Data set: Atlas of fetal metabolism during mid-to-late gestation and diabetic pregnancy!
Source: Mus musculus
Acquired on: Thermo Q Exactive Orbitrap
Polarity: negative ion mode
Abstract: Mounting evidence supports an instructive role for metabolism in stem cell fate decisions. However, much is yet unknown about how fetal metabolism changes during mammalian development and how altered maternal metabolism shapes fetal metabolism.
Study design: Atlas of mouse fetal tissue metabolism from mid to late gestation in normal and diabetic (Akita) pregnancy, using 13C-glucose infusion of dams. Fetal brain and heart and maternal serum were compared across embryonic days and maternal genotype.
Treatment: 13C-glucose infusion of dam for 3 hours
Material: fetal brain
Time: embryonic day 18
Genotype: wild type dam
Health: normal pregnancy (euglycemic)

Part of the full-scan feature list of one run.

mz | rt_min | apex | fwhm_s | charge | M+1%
486.0019 | 1.50 | 1.1e5 | 21 | - | -
182.9346 | 1.50 | 1.1e5 | 37 | - | -
546.9441 | 1.50 | 9.9e4 | 18 | - | -
313.0780 | 1.50 | 9.9e4 | 21 | - | -
864.5379 | 1.50 | 9.6e4 | 21 | - | -
716.5219 | 1.50 | 8.7e4 | 24 | - | -
428.2074 | 1.50 | 6.1e4 | 21 | - | -
815.5255 | 1.50 | 6.0e4 | 27 | - | -
395.3886 | 1.50 | 5.9e4 | 12 | - | -
269.0894 | 1.50 | 5.8e4 | 12 | - | -
90.9519 | 1.50 | 5.0e4 | 12 | - | -
87.8372 | 1.50 | 4.6e4 | 24 | - | -
91.1748 | 1.50 | 4.4e4 | 18 | - | -
255.3433 | 1.55 | 1.7e5 | 18 | - | -
870.5843 | 1.55 | 1.7e5 | 21 | 1 | 57
279.2329 | 1.55 | 1.6e5 | 18 | - | -
293.1782 | 1.55 | 1.6e5 | 21 | - | -
285.2215 | 1.55 | 1.3e5 | 21 | - | -
509.2872 | 1.55 | 1.2e5 | 21 | - | -
555.2717 | 1.55 | 1.1e5 | 18 | - | -
335.1516 | 1.55 | 1.0e5 | 21 | - | -
267.0919 | 1.55 | 9.9e4 | 18 | - | -
421.2253 | 1.55 | 9.2e4 | 21 | - | -
368.2620 | 1.55 | 9.2e4 | 24 | - | -
486.1705 | 1.55 | 9.0e4 | 18 | - | -
295.1230 | 1.55 | 8.3e4 | 12 | - | -
547.6307 | 1.55 | 8.3e4 | 12 | - | -
373.1684 | 1.55 | 8.1e4 | 21 | - | -
362.2362 | 1.55 | 7.7e4 | 21 | - | -
814.5228 | 1.55 | 7.1e4 | 27 | - | -
343.1576 | 1.55 | 7.0e4 | 24 | - | -
88.1727 | 1.55 | 6.7e4 | 21 | - | -
88.0601 | 1.55 | 6.5e4 | 33 | - | -
486.5750 | 1.55 | 6.3e4 | 21 | - | -
184.9334 | 1.55 | 4.9e4 | 30 | - | -
255.1762 | 1.55 | 4.9e4 | 27 | - | -
183.0101 | 1.55 | 4.5e4 | 24 | - | -
88.2852 | 1.55 | 4.3e4 | 30 | - | -
326.2688 | 1.60 | 1.9e5 | 27 | - | -
357.3003 | 1.60 | 1.7e5 | 21 | - | -
271.2272 | 1.60 | 1.5e5 | 18 | - | -
269.2119 | 1.60 | 1.4e5 | 24 | - | -
299.2583 | 1.60 | 1.3e5 | 15 | - | -
322.2380 | 1.60 | 1.3e5 | 21 | - | -
182.9371 | 1.60 | 1.3e5 | 52 | - | -
359.1445 | 1.60 | 1.2e5 | 21 | - | -
283.2131 | 1.60 | 1.2e5 | 24 | - | -
278.1976 | 1.60 | 1.2e5 | 18 | - | -
270.2071 | 1.60 | 1.0e5 | 21 | - | -
278.1246 | 1.60 | 9.6e4 | 24 | - | -
508.4719 | 1.60 | 8.6e4 | 15 | - | -
331.2635 | 1.60 | 6.9e4 | 15 | - | -
341.2692 | 1.60 | 6.9e4 | 30 | - | -
248.0796 | 1.60 | 6.8e4 | 39 | - | -
722.5119 | 1.60 | 6.5e4 | 27 | - | -
283.3870 | 1.60 | 6.4e4 | 33 | - | -
345.1284 | 1.60 | 6.0e4 | 24 | - | -
329.2685 | 1.60 | 5.4e4 | 21 | - | -
341.1780 | 1.60 | 5.1e4 | 18 | - | -
85.1705 | 1.60 | 4.9e4 | 30 | - | -
297.2789 | 1.60 | 4.8e4 | 21 | - | -
130.0495 | 1.60 | 3.7e4 | 21 | - | -
255.1856 | 1.65 | 1.8e5 | 18 | - | -
298.2379 | 1.65 | 1.8e5 | 24 | - | -
276.2329 | 1.65 | 1.7e5 | 24 | - | -
280.2386 | 1.65 | 1.6e5 | 24 | - | -
255.3382 | 1.65 | 1.4e5 | 30 | - | -
341.2799 | 1.65 | 1.3e5 | 30 | - | -
280.2209 | 1.65 | 1.2e5 | 21 | - | -
265.1074 | 1.65 | 1.2e5 | 21 | - | -
269.1391 | 1.65 | 1.2e5 | 18 | - | -
385.1651 | 1.65 | 1.2e5 | 21 | - | -
227.1532 | 1.65 | 1.0e5 | 15 | - | -
403.1879 | 1.65 | 9.1e4 | 15 | - | -
391.2475 | 1.65 | 9.0e4 | 21 | - | -
307.2752 | 1.65 | 8.2e4 | 15 | - | -
225.1851 | 1.65 | 8.1e4 | 15 | - | -
401.1593 | 1.65 | 7.9e4 | 15 | - | -
788.5087 | 1.65 | 7.8e4 | 21 | 1 | 50
70.3169 | 1.65 | 6.5e4 | 21 | - | -
301.2009 | 1.65 | 5.8e4 | 18 | - | -
210.1489 | 1.65 | 5.4e4 | 24 | - | -
268.2637 | 1.65 | 5.2e4 | 27 | - | -
463.1644 | 1.65 | 4.7e4 | 15 | - | -
791.5877 | 1.65 | 4.1e4 | 30 | - | -
91.2872 | 1.65 | 4.1e4 | 18 | - | -
185.1536 | 1.70 | 1.8e5 | 18 | - | -
308.2228 | 1.70 | 1.8e5 | 18 | - | -
227.1130 | 1.70 | 1.6e5 | 21 | - | -
182.9875 | 1.70 | 1.1e5 | 43 | - | -
485.3888 | 1.70 | 9.9e4 | 27 | - | -
619.2874 | 1.70 | 9.7e4 | 21 | - | -
763.5593 | 1.70 | 8.9e4 | 33 | 1 | 71
253.1440 | 1.70 | 8.8e4 | 15 | - | -
344.2799 | 1.70 | 8.6e4 | 27 | - | -
254.3549 | 1.70 | 4.9e4 | 18 | - | -
500.2767 | 1.75 | 1.4e5 | 21 | - | -
409.2350 | 1.75 | 1.2e5 | 21 | - | -
227.2889 | 1.75 | 1.1e5 | 24 | - | -
270.1161 | 1.75 | 1.0e5 | 12 | - | -
847.5875 | 1.75 | 1.0e5 | 33 | 1 | 62
464.3136 | 1.75 | 7.4e4 | 21 | - | -
462.2980 | 1.75 | 5.9e4 | 12 | - | -
597.3021 | 1.75 | 5.8e4 | 21 | - | -
306.2064 | 1.75 | 5.3e4 | 12 | - | -
571.2877 | 1.75 | 5.1e4 | 21 | - | -
152.0340 | 1.75 | 3.6e4 | 27 | - | -
280.2985 | 1.80 | 1.7e5 | 18 | - | -
512.2670 | 1.80 | 1.6e5 | 18 | 1 | 31
436.2819 | 1.80 | 1.4e5 | 21 | - | -
280.3323 | 1.80 | 1.4e5 | 27 | - | -
599.3191 | 1.80 | 1.2e5 | 27 | 1 | 34
173.1171 | 1.80 | 1.2e5 | 21 | - | -
155.1063 | 1.80 | 9.9e4 | 15 | - | -
524.2976 | 1.80 | 7.9e4 | 24 | - | -
498.2881 | 1.80 | 6.0e4 | 15 | - | -
450.2620 | 1.80 | 4.9e4 | 12 | - | -
184.1331 | 1.80 | 4.8e4 | 12 | - | -
435.2504 | 1.80 | 2.5e4 | 15 | - | -
242.1754 | 1.85 | 1.5e5 | 15 | - | -
170.1174 | 1.85 | 1.5e5 | 33 | - | -
528.2926 | 1.85 | 1.4e5 | 21 | - | -
183.0278 | 1.85 | 1.2e5 | 33 | - | -
148.9511 | 1.85 | 1.1e5 | 12 | - | -
163.0752 | 1.85 | 1.1e5 | 15 | - | -
185.1171 | 1.85 | 5.3e4 | 15 | - | -
257.1389 | 1.85 | 4.0e4 | 12 | - | -
167.0526 | 1.85 | 2.8e4 | 62 | - | -
465.1432 | 1.90 | 1.2e5 | 21 | - | -
285.2064 | 1.90 | 6.5e4 | 18 | - | -
169.1221 | 1.90 | 3.2e4 | 21 | - | -
916.4691 | 1.95 | 1.4e5 | 18 | 2 | 84
903.4606 | 1.95 | 1.1e5 | 15 | 2 | 100
171.1014 | 1.95 | 1.1e5 | 21 | - | -
164.9768 | 1.95 | 9.1e4 | 12 | - | -
213.1598 | 1.95 | 8.9e4 | 9 | - | -
222.0432 | 1.95 | 7.9e4 | 9 | - | -
145.0856 | 1.95 | 7.0e4 | 9 | - | -
141.0907 | 1.95 | 5.3e4 | 24 | - | -
377.2680 | 1.95 | 4.6e4 | 24 | - | -
169.0858 | 1.95 | 4.3e4 | 24 | - | -
145.1221 | 1.95 | 4.1e4 | 18 | - | -
201.1122 | 1.95 | 2.5e4 | 35 | - | -
157.0857 | 2.00 | 1.1e5 | 12 | - | -
218.0483 | 2.00 | 1.1e5 | 12 | - | -
200.1281 | 2.00 | 9.5e4 | 16 | - | -
257.1751 | 2.00 | 9.0e4 | 15 | - | -
172.1330 | 2.00 | 8.9e4 | 13 | - | -
189.1121 | 2.00 | 8.7e4 | 18 | - | -
159.1013 | 2.00 | 7.5e4 | 15 | - | -
183.1015 | 2.00 | 7.4e4 | 18 | - | -
185.0267 | 2.00 | 7.1e4 | 24 | - | -
187.0964 | 2.00 | 6.6e4 | 21 | - | -
163.0153 | 2.00 | 6.2e4 | 9 | - | -
152.0703 | 2.00 | 6.1e4 | 18 | - | -
185.0806 | 2.00 | 5.9e4 | 16 | - | -
173.0807 | 2.00 | 5.8e4 | 22 | - | -
127.0751 | 2.00 | 5.5e4 | 18 | - | -
215.0915 | 2.00 | 4.8e4 | 40 | - | -
213.0767 | 2.00 | 4.7e4 | 19 | - | -
241.1437 | 2.00 | 4.5e4 | 24 | - | -
184.0968 | 2.00 | 4.4e4 | 9 | - | -
175.0963 | 2.00 | 4.1e4 | 13 | - | -
227.0918 | 2.00 | 3.9e4 | 34 | - | -
155.0700 | 2.00 | 3.9e4 | 12 | - | -
110.0233 | 2.00 | 2.3e4 | 237 | - | -
185.1283 | 2.05 | 1.4e5 | 22 | - | -
192.0655 | 2.05 | 1.1e5 | 25 | - | -
226.1077 | 2.05 | 7.5e4 | 16 | - | -
273.0910 | 2.05 | 4.1e4 | 41 | - | -
170.0810 | 2.05 | 3.6e4 | 50 | - | -
390.1081 | 2.05 | 3.2e4 | 22 | - | -
188.0917 | 2.10 | 1.2e5 | 61 | 1 | 12
145.0492 | 2.10 | 9.6e4 | 54 | - | -
280.3903 | 2.10 | 9.1e4 | 13 | - | -
184.0603 | 2.10 | 7.7e4 | 41 | - | -
113.0230 | 2.10 | 6.6e4 | 44 | - | -
140.0703 | 2.10 | 6.2e4 | 77 | - | -
201.0757 | 2.10 | 3.9e4 | 60 | - | -
243.0866 | 2.10 | 2.6e4 | 51 | - | -
264.0907 | 2.10 | 2.3e4 | 44 | - | -
215.0551 | 2.10 | 2.1e4 | 29 | - | -
189.0754 | 2.10 | 1.9e4 | 68 | - | -
208.0274 | 2.16 | 2.9e4 | 25 | - | -
151.0386 | 2.16 | 2.9e4 | 25 | - | -
102.0627 | 2.16 | 2.9e4 | 84 | - | -
137.0230 | 2.16 | 2.5e4 | 29 | - | -
192.1019 | 2.16 | 1.6e4 | 58 | - | -
249.0874 | 2.16 | 1.5e4 | 38 | - | -
250.1441 | 2.16 | 1.5e4 | 126 | - | -
179.0103 | 2.21 | 1.8e5 | 22 | - | -
183.0298 | 2.21 | 9.2e4 | 25 | - | -
91.0206 | 2.21 | 9.0e4 | 38 | - | -
242.0064 | 2.21 | 7.2e4 | 16 | - | -
118.0495 | 2.21 | 5.4e4 | 61 | - | -
139.0057 | 2.21 | 4.3e4 | 112 | - | -
343.0626 | 2.21 | 3.5e4 | 71 | - | -
206.0213 | 2.21 | 3.3e4 | 16 | - | -
103.0750 | 2.21 | 2.4e4 | 25 | - | -
166.0604 | 2.21 | 2.2e4 | 88 | - | -
280.3095 | 2.21 | 1.9e4 | 25 | - | -
241.0719 | 2.21 | 1.6e4 | 32 | - | -
254.0696 | 2.21 | 1.3e4 | 68 | - | -
178.0498 | 2.26 | 1.7e5 | 41 | - | -
171.1126 | 2.26 | 2.1e4 | 22 | - | -
209.0444 | 2.26 | 1.9e4 | 41 | - | -
186.1123 | 2.32 | 9.4e4 | 58 | - | -
178.0167 | 2.32 | 2.7e4 | 19 | - | -
138.9401 | 2.32 | 2.2e4 | 149 | - | -
88.0026 | 2.32 | 1.2e4 | 116 | - | -
120.9937 | 2.37 | 7.5e4 | 13 | - | -
158.0809 | 2.37 | 6.1e4 | 51 | - | -
121.0127 | 2.37 | 5.5e4 | 9 | - | -
296.0815 | 2.37 | 5.2e4 | 38 | - | -
184.9511 | 2.37 | 2.6e4 | 44 | - | -
149.0264 | 2.37 | 2.2e4 | 35 | - | -
268.0706 | 2.37 | 1.9e4 | 94 | - | -
164.9539 | 2.37 | 1.4e4 | 120 | - | -
116.9271 | 2.42 | 1.0e5 | 38 | - | -
182.9877 | 2.42 | 8.4e4 | 29 | - | -
121.0234 | 2.42 | 5.9e4 | 10 | - | -
188.0339 | 2.42 | 3.3e4 | 38 | - | -
184.8945 | 2.42 | 3.2e4 | 54 | - | -
121.0185 | 2.42 | 2.5e4 | 22 | - | -
72.9683 | 2.42 | 1.2e4 | 88 | - | -
182.9357 | 2.47 | 1.0e5 | 32 | - | -
184.9668 | 2.47 | 6.6e4 | 61 | - | -
194.9048 | 2.47 | 5.4e4 | 16 | - | -
232.1182 | 2.47 | 4.7e4 | 55 | - | -
411.1876 | 2.47 | 4.2e4 | 25 | - | -
184.9322 | 2.47 | 3.2e4 | 29 | - | -
127.0499 | 2.47 | 2.5e4 | 58 | - | -
77.0380 | 2.47 | 2.1e4 | 32 | - | -
727.3712 | 2.47 | 1.9e4 | 16 | - | -
209.0894 | 2.47 | 1.7e4 | 71 | - | -
479.2133 | 2.47 | 1.3e4 | 26 | - | -
94.9815 | 2.47 | 1.0e4 | 29 | - | -
144.0441 | 2.47 | 9.8e3 | 22 | - | -
380.1851 | 2.47 | 9.2e3 | 39 | - | -
176.0375 | 2.53 | 1.6e5 | 45 | 1 | 13
304.0779 | 2.53 | 9.1e4 | 32 | 1 | 15
182.8960 | 2.53 | 9.0e4 | 19 | - | -
277.0590 | 2.53 | 4.6e4 | 25 | - | -
146.0268 | 2.53 | 3.5e4 | 39 | - | -
272.0182 | 2.53 | 3.3e4 | 81 | - | -
182.9798 | 2.53 | 2.1e4 | 38 | - | -
182.9418 | 2.53 | 1.5e4 | 52 | - | -
186.9643 | 2.53 | 1.0e4 | 59 | - | -
121.0391 | 2.58 | 1.1e5 | 29 | - | -
121.0425 | 2.58 | 9.6e4 | 32 | - | -
121.0145 | 2.58 | 8.6e4 | 32 | - | -
99.0073 | 2.58 | 3.0e4 | 62 | - | -
130.9298 | 2.58 | 2.2e4 | 171 | - | -
263.0644 | 2.58 | 1.5e4 | 29 | - | -
262.1442 | 2.58 | 1.3e4 | 94 | - | -
132.8664 | 2.58 | 1.3e4 | 45 | - | -
260.9281 | 2.58 | 1.1e4 | 62 | - | -
235.1808 | 2.58 | 9.6e3 | 59 | - | -
121.0234 | 2.63 | 5.6e4 | 35 | - | -
126.0546 | 2.63 | 1.0e4 | 72 | - | -
139.9742 | 2.63 | 9.7e3 | 42 | - | -
161.0808 | 2.63 | 9.7e3 | 36 | - | -
151.0499 | 2.69 | 1.5e5 | 26 | - | -
210.0067 | 2.69 | 1.2e5 | 33 | - | -
237.0907 | 2.69 | 9.2e4 | 81 | - | -
208.0638 | 2.69 | 5.8e4 | 39 | - | -
120.9940 | 2.69 | 5.1e4 | 26 | - | -
184.9865 | 2.69 | 3.3e4 | 35 | - | -
166.0757 | 2.69 | 3.1e4 | 35 | - | -
166.9561 | 2.69 | 3.0e4 | 97 | - | -
204.9122 | 2.69 | 2.7e4 | 88 | - | -
320.8946 | 2.69 | 2.4e4 | 91 | - | -
182.9762 | 2.69 | 2.2e4 | 119 | - | -
174.0219 | 2.69 | 1.2e4 | 29 | - | -
436.1022 | 2.69 | 1.1e4 | 13 | - | -
255.0318 | 2.69 | 1.0e4 | 19 | - | -
432.0228 | 2.69 | 9.8e3 | 65 | - | -
377.1412 | 2.74 | 4.8e4 | 100 | - | -
242.9820 | 2.74 | 3.0e4 | 39 | - | -
248.0788 | 2.74 | 2.4e4 | 58 | - | -
231.1343 | 2.74 | 2.4e4 | 58 | - | -
421.1675 | 2.74 | 2.3e4 | 94 | - | -
361.0451 | 2.74 | 2.2e4 | 52 | - | -
219.9389 | 2.74 | 1.1e4 | 91 | - | -
377.9820 | 2.74 | 1.0e4 | 39 | - | -
284.1245 | 2.74 | 1.0e4 | 33 | - | -
171.9991 | 2.74 | 1.0e4 | 20 | - | -
222.0199 | 2.74 | 9.3e3 | 26 | - | -
206.0457 | 2.79 | 1.6e5 | 107 | - | -
122.9661 | 2.79 | 8.7e4 | 110 | - | -
290.0286 | 2.79 | 4.5e4 | 87 | - | -
197.0218 | 2.79 | 2.8e4 | 33 | - | -
228.9310 | 2.79 | 2.3e4 | 71 | - | -
140.9642 | 2.79 | 1.9e4 | 97 | - | -
316.0440 | 2.79 | 1.7e4 | 78 | - | -
100.0211 | 2.79 | 1.6e4 | 62 | - | -
278.1138 | 2.79 | 1.6e4 | 55 | - | -
80.0104 | 2.79 | 1.3e4 | 107 | - | -
191.0813 | 2.79 | 1.2e4 | 20 | - | -
276.0540 | 2.79 | 1.1e4 | 29 | - | -
122.0709 | 2.79 | 9.3e3 | 23 | - | -
250.0360 | 2.85 | 1.4e5 | 187 | 1 | 7
113.0342 | 2.85 | 9.9e4 | 33 | - | -
198.9532 | 2.85 | 9.3e4 | 196 | - | -
121.0444 | 2.85 | 4.5e4 | 13 | - | -
220.9352 | 2.85 | 4.0e4 | 110 | - | -
215.0463 | 2.85 | 3.2e4 | 126 | - | -
355.0969 | 2.85 | 3.1e4 | 84 | - | -
199.0171 | 2.85 | 2.6e4 | 20 | - | -
137.0342 | 2.85 | 2.5e4 | 72 | - | -
266.0100 | 2.85 | 1.9e4 | 100 | - | -
188.0014 | 2.85 | 1.7e4 | 17 | - | -
144.0111 | 2.85 | 1.7e4 | 36 | - | -
204.0324 | 2.85 | 1.3e4 | 27 | - | -
222.9141 | 2.85 | 1.3e4 | 49 | - | -
222.0432 | 2.85 | 1.2e4 | 33 | - | -
211.0366 | 2.85 | 1.1e4 | 13 | - | -
360.8874 | 2.85 | 9.5e3 | 24 | - | -
183.0274 | 2.90 | 1.1e5 | 39 | - | -
177.0216 | 2.90 | 6.7e4 | 33 | - | -
188.9382 | 2.90 | 5.1e4 | 94 | - | -
116.9581 | 2.90 | 5.0e4 | 331 | - | -
187.1075 | 2.90 | 3.9e4 | 62 | - | -
140.9768 | 2.90 | 3.4e4 | 97 | - | -
156.9419 | 2.90 | 2.4e4 | 100 | - | -
134.9717 | 2.90 | 2.2e4 | 177 | - | -
167.0525 | 2.90 | 2.0e4 | 66 | - | -
206.9488 | 2.90 | 2.0e4 | 81 | - | -
94.9691 | 2.90 | 1.7e4 | 52 | - | -
297.9165 | 2.90 | 1.6e4 | 107 | - | -
138.0546 | 2.90 | 1.5e4 | 55 | - | -
491.9895 | 2.90 | 1.5e4 | 84 | - | -
231.0766 | 2.90 | 1.2e4 | 30 | - | -
145.0241 | 2.90 | 1.1e4 | 17 | - | -
196.0184 | 2.90 | 1.1e4 | 20 | - | -
124.0059 | 2.90 | 1.1e4 | 42 | - | -
312.0104 | 2.96 | 3.2e4 | 71 | - | -
192.0324 | 2.96 | 2.6e4 | 43 | - | -
230.1387 | 2.96 | 1.8e4 | 46 | - | -
186.1490 | 2.96 | 1.8e4 | 43 | - | -
151.0058 | 2.96 | 1.7e4 | 36 | - | -
152.0451 | 2.96 | 1.4e4 | 33 | - | -
168.9983 | 2.96 | 1.4e4 | 30 | - | -
284.0881 | 2.96 | 1.4e4 | 37 | - | -
277.1187 | 2.96 | 1.1e4 | 52 | - | -
229.1438 | 2.96 | 1.1e4 | 71 | - | -
180.9570 | 2.96 | 9.9e3 | 23 | - | -
298.9128 | 3.01 | 5.7e4 | 152 | - | -
185.0282 | 3.01 | 3.2e4 | 56 | - | -
263.0434 | 3.01 | 3.1e4 | 20 | - | -
166.1111 | 3.01 | 2.6e4 | 56 | - | -
397.1719 | 3.01 | 2.6e4 | 20 | - | -
119.0700 | 3.01 | 1.8e4 | 30 | - | -
292.1396 | 3.01 | 1.8e4 | 53 | - | -
160.0965 | 3.01 | 1.7e4 | 56 | - | -
88.0471 | 3.01 | 1.4e4 | 40 | - | -
184.9371 | 3.01 | 1.2e4 | 46 | - | -
167.0450 | 3.01 | 1.1e4 | 17 | - | -
255.0471 | 3.01 | 1.1e4 | 27 | - | -
227.0664 | 3.07 | 1.7e5 | 30 | 1 | 10
183.0295 | 3.07 | 9.3e4 | 14 | - | -
290.0624 | 3.07 | 8.8e4 | 27 | - | -
162.0217 | 3.07 | 7.6e4 | 36 | - | -
217.1184 | 3.07 | 7.3e4 | 49 | - | -
197.9622 | 3.07 | 4.7e4 | 20 | - | -
184.9675 | 3.07 | 4.4e4 | 17 | - | -
235.9527 | 3.07 | 3.0e4 | 75 | - | -
133.9903 | 3.07 | 2.9e4 | 33 | - | -
249.0487 | 3.07 | 2.3e4 | 23 | - | -
470.0075 | 3.07 | 2.1e4 | 123 | - | -
410.0412 | 3.07 | 2.1e4 | 149 | - | -
281.0887 | 3.07 | 2.0e4 | 36 | - | -
258.1454 | 3.07 | 1.7e4 | 49 | - | -
277.9307 | 3.07 | 1.4e4 | 91 | - | -
392.0308 | 3.07 | 1.4e4 | 139 | - | -
465.1976 | 3.07 | 1.3e4 | 23 | - | -
273.0756 | 3.07 | 1.2e4 | 55 | - | -
210.0434 | 3.07 | 1.1e4 | 23 | - | -
376.1217 | 3.07 | 1.0e4 | 23 | - | -
94.9821 | 3.07 | 9.4e3 | 30 | - | -
217.0028 | 3.13 | 9.8e4 | 43 | - | -
182.9738 | 3.13 | 5.6e4 | 269 | - | -
149.0455 | 3.13 | 4.4e4 | 36 | - | -
219.0000 | 3.13 | 3.6e4 | 40 | - | -
255.0881 | 3.13 | 3.0e4 | 46 | - | -
158.0447 | 3.13 | 2.5e4 | 40 | - | -
138.9862 | 3.13 | 2.0e4 | 196 | - | -
310.1151 | 3.13 | 1.9e4 | 43 | - | -
199.9593 | 3.13 | 1.6e4 | 23 | - | -
164.0284 | 3.13 | 1.0e4 | 17 | - | -
328.1546 | 3.13 | 9.3e3 | 53 | - | -
182.9968 | 3.18 | 3.0e4 | 118 | - | -
252.0869 | 3.18 | 2.2e4 | 43 | - | -
168.0571 | 3.18 | 1.7e4 | 272 | - | -
280.9024 | 3.18 | 1.3e4 | 97 | - | -
325.1066 | 3.18 | 1.3e4 | 36 | - | -
460.1951 | 3.18 | 1.2e4 | 36 | - | -
226.9530 | 3.18 | 1.2e4 | 107 | - | -
199.9528 | 3.18 | 1.1e4 | 116 | - | -
162.0760 | 3.18 | 9.7e3 | 27 | - | -
